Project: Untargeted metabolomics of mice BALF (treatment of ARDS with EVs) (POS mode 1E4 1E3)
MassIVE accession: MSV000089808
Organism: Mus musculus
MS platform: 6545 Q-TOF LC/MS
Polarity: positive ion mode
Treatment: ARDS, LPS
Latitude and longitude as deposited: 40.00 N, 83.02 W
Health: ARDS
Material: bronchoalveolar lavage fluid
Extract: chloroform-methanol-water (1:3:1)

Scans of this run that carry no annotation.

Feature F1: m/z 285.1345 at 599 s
58.0635 [268] | 84.9598 [38] | 119.0447 [22] | 147.0798 [92] | 157.8993 [115] | 173.0982 [75] | 176.9998 [62] | 185.8824 [49] | 192.9915 [193] | 193.0194 [17] | 193.0534 [93] | 193.0766 [13] | 197.0450 [140] | 198.0479 [13] | 199.2477 [155] | 206.9361 [53] | 211.0832 [111] | 211.2149 [41] | 234.9616 [11] | 237.1097 [76] | 240.8830 [121] | 252.9931 [130] | 254.0161 [42] | 256.9043 [32] | 266.9312 [21] | 267.1027 [141] | 285.1333 [999]

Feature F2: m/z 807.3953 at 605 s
189.0434 [48] | 761.3885 [59] | 761.4289 [39] | 781.9904 [85] | 783.7727 [47] | 788.3722 [85] | 790.0818 [61] | 792.8847 [69] | 795.4890 [39] | 798.0958 [86] | 799.2361 [84] | 799.7858 [86] | 800.2610 [86] | 800.7427 [85] | 800.9545 [41] | 801.4633 [90] | 801.8891 [85] | 802.1829 [61] | 803.4842 [95] | 804.2729 [85] | 804.4908 [98] | 804.9457 [131] | 805.0007 [113] | 805.1522 [89] | 805.4477 [84] | 805.6582 [171] | 805.8546 [170] | 807.3922 [999]

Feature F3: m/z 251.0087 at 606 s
55.0535 [34] | 56.9631 [109] | 79.0557 [93] | 83.0488 [40] | 84.9595 [119] | 102.1171 [89] | 111.0466 [43] | 114.9519 [93] | 133.0434 [56] | 133.0593 [43] | 142.9799 [90] | 144.9157 [34] | 158.9590 [52] | 172.9328 [140] | 176.9622 [102] | 186.9845 [112] | 188.9729 [413] | 190.9417 [60] | 200.9274 [32] | 205.0036 [999] | 214.9402 [55] | 232.9977 [42]

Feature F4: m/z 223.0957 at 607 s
55.0537 [664] | 81.9623 [237] | 124.1067 [384] | 160.9766 [116] | 172.9354 [270] | 178.0874 [251] | 180.9110 [343] | 191.1075 [999] | 191.8328 [237] | 192.9599 [306] | 195.1780 [108] | 223.0930 [935]

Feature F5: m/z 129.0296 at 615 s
68.9807 [20] | 72.9352 [21] | 84.9607 [108] | 84.9849 [7] | 85.0105 [7] | 97.0044 [149] | 100.9321 [80] | 100.9514 [14] | 100.9910 [98] | 109.0234 [25] | 111.0801 [50] | 129.0312 [999]

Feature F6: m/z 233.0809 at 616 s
81.0277 [304] | 81.0682 [14] | 83.0866 [168] | 84.9617 [352] | 85.0105 [12] | 156.9485 [379] | 156.9818 [25] | 157.0101 [27] | 159.9193 [388] | 178.9689 [23] | 185.0739 [243] | 189.9142 [220] | 189.9411 [37] | 214.9133 [318] | 214.9425 [103] | 216.1832 [155] | 233.0827 [999]

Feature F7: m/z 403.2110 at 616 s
166.0653 [21] | 233.0795 [9] | 352.8720 [10] | 366.1508 [8] | 385.2429 [7] | 395.2254 [93] | 399.7556 [8] | 403.2122 [999]

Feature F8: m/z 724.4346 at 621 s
637.9081 [32] | 696.2943 [32] | 714.7928 [32] | 716.7808 [32] | 717.6213 [31] | 717.6940 [37] | 720.0636 [54] | 720.3740 [33] | 720.4115 [45] | 720.7040 [39] | 720.9170 [35] | 721.2841 [32] | 721.6162 [31] | 721.7008 [34] | 721.7465 [33] | 721.7818 [32] | 722.0583 [31] | 722.1335 [40] | 722.3076 [48] | 722.4019 [87] | 722.5940 [38] | 722.7066 [39] | 722.7847 [43] | 722.8759 [51] | 724.4334 [999]

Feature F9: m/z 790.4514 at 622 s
141.0923 [6] | 337.1982 [15] | 649.6583 [5] | 721.4260 [36] | 765.5376 [9] | 767.3998 [54] | 767.5379 [7] | 768.3909 [10] | 777.9023 [47] | 786.2684 [57] | 786.3375 [54] | 786.4409 [59] | 787.1967 [6] | 787.2572 [36] | 787.3181 [45] | 788.1661 [55] | 788.4031 [35] | 788.8750 [23] | 790.4502 [999]

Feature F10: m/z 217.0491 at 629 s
57.0335 [319] | 62.9823 [781] | 123.0557 [292] | 127.9684 [143] | 136.9844 [411] | 150.9550 [497] | 152.9820 [703] | 154.9384 [131] | 166.9968 [999] | 167.0320 [55] | 168.9108 [412] | 169.0359 [460] | 184.9515 [414] | 198.9293 [78] | 203.0331 [159]

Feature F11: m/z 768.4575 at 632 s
81.0713 [30] | 95.0506 [29] | 211.1299 [25] | 630.3878 [21] | 640.2453 [46] | 673.7916 [45] | 705.2097 [45] | 709.7423 [31] | 733.0238 [17] | 746.5587 [46] | 755.1142 [15] | 763.2815 [42] | 763.5039 [51] | 763.6688 [52] | 764.7285 [46] | 764.9136 [53] | 765.2521 [67] | 765.3698 [59] | 765.4684 [15] | 765.6164 [30] | 765.6530 [14] | 765.7961 [48] | 765.8702 [19] | 766.2177 [51] | 766.3770 [78] | 766.4636 [51] | 766.5877 [54] | 766.7594 [51] | 766.9189 [53] | 768.4619 [999]

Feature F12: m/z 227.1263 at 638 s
70.0645 [352] | 77.0378 [260] | 81.0690 [546] | 81.0963 [54] | 82.9945 [188] | 84.9600 [999] | 109.1006 [382] | 148.9605 [120] | 151.0081 [751] | 152.0269 [173] | 165.0755 [419] | 183.0445 [284] | 194.9348 [382] | 194.9762 [729] | 195.0275 [45] | 195.1052 [255] | 195.9120 [60] | 209.0449 [729] | 227.1246 [656]
